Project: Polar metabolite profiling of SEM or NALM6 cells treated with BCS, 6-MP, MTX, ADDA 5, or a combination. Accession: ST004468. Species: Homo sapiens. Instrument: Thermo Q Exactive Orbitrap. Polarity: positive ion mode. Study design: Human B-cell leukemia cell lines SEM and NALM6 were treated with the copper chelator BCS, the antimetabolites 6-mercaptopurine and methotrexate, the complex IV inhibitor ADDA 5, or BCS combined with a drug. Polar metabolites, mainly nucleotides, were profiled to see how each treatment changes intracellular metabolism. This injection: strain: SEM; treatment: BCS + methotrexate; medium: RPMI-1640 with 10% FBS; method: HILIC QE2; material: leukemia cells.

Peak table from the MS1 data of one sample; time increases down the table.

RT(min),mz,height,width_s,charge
9.05,279.118,1.6e5,7,-
9.07,72.081,3.0e5,13,-
9.07,269.113,1.6e5,22,-
9.10,136.062,7.7e5,18,-
9.12,243.097,8.5e5,25,-
9.12,265.111,6.7e5,29,-
9.12,374.130,3.5e5,16,-
9.12,686.097,3.2e5,10,-
9.12,542.068,2.7e5,12,-
9.12,270.102,2.0e5,32,-
9.12,239.149,1.8e5,16,-
9.14,123.055,1.1e6,16,-
9.14,181.097,6.4e5,31,-
9.14,73.790,5.5e5,12,-
9.14,332.561,4.3e5,9,-
9.14,314.134,3.1e5,10,-
9.14,428.036,3.0e5,9,-
9.14,211.108,2.3e5,32,-
9.14,123.100,1.6e5,7,-
9.17,437.092,6.1e5,22,-
9.17,345.077,1.8e5,12,-
9.17,377.166,1.7e5,12,-
9.19,147.068,1.0e6,10,-
9.19,85.052,3.5e5,7,-
9.19,412.098,3.1e5,31,-
9.19,789.129,2.8e5,6,-
9.19,130.038,2.2e5,15,-
9.19,235.107,1.7e5,10,-
9.19,251.113,1.6e5,22,-
9.22,201.051,1.2e6,15,-
9.22,183.040,8.3e5,15,-
9.22,169.058,5.8e5,12,-
9.22,147.086,5.7e5,15,-
9.22,110.027,4.8e5,13,-
9.22,148.004,4.3e5,13,-
9.22,167.048,2.8e5,12,-
9.22,108.011,2.2e5,10,-
9.22,507.126,2.0e5,10,-
9.24,219.061,1.3e6,20,-
9.24,251.036,3.9e5,9,-
9.24,153.029,2.9e5,13,-
9.24,420.318,1.6e5,25,-
9.27,80.049,2.9e5,16,-
9.27,626.978,2.0e5,21,-
9.27,150.027,1.8e5,54,-
9.27,195.123,1.8e5,25,-
9.29,130.056,1.6e6,12,-
9.29,209.077,1.5e6,18,-
9.29,130.041,6.3e5,10,-
9.29,85.052,4.3e5,10,-
9.29,74.023,3.4e5,7,-
9.29,75.031,2.3e5,10,-
9.29,319.077,2.0e5,16,-
9.29,486.071,1.9e5,12,-
9.29,432.124,1.9e5,6,-
9.29,163.133,1.6e5,20,-
9.31,237.006,3.4e5,16,-
9.31,416.066,3.3e5,23,-
9.31,517.130,2.6e5,18,-
9.31,344.097,2.3e5,29,-
9.31,567.050,2.2e5,20,-
9.31,306.263,2.1e5,37,-
9.31,159.029,1.9e5,18,-
9.34,141.018,1.8e6,18,-
9.34,129.018,1.3e6,19,-
9.34,375.040,9.0e5,23,1
9.34,144.982,4.3e5,29,-
9.34,130.040,4.0e5,10,-
9.34,463.119,3.9e5,20,-
9.34,473.119,2.9e5,12,-
9.34,446.104,2.5e5,9,-
9.34,269.106,2.4e5,10,-
9.34,130.062,1.7e5,13,-
9.34,359.071,1.7e5,9,-
9.36,311.050,1.4e6,13,-
9.36,265.103,6.8e5,19,-
9.36,363.114,6.5e5,15,-
9.36,365.082,4.0e5,13,-
9.36,296.051,3.9e5,19,-
9.36,222.061,3.9e5,28,-
9.36,111.008,2.4e5,18,-
9.36,343.076,1.8e5,18,-
9.36,340.113,1.7e5,23,-
9.39,267.061,1.4e6,12,1
9.39,194.066,1.1e6,18,-
9.39,368.082,6.5e5,15,-
9.39,551.073,5.5e5,18,1
9.39,284.028,1.7e5,13,-
9.39,334.075,1.7e5,7,-
9.41,227.066,1.1e6,12,-
9.41,95.013,1.0e6,19,-
9.41,157.061,9.9e5,15,-
9.41,74.024,8.1e5,12,-
9.41,344.072,6.5e5,16,-
9.41,209.056,3.2e5,12,-
9.41,320.061,3.2e5,15,-
9.41,332.097,2.6e5,18,-
9.41,354.102,2.3e5,26,-
9.41,413.118,1.9e5,13,-
9.41,70.029,1.9e5,7,-
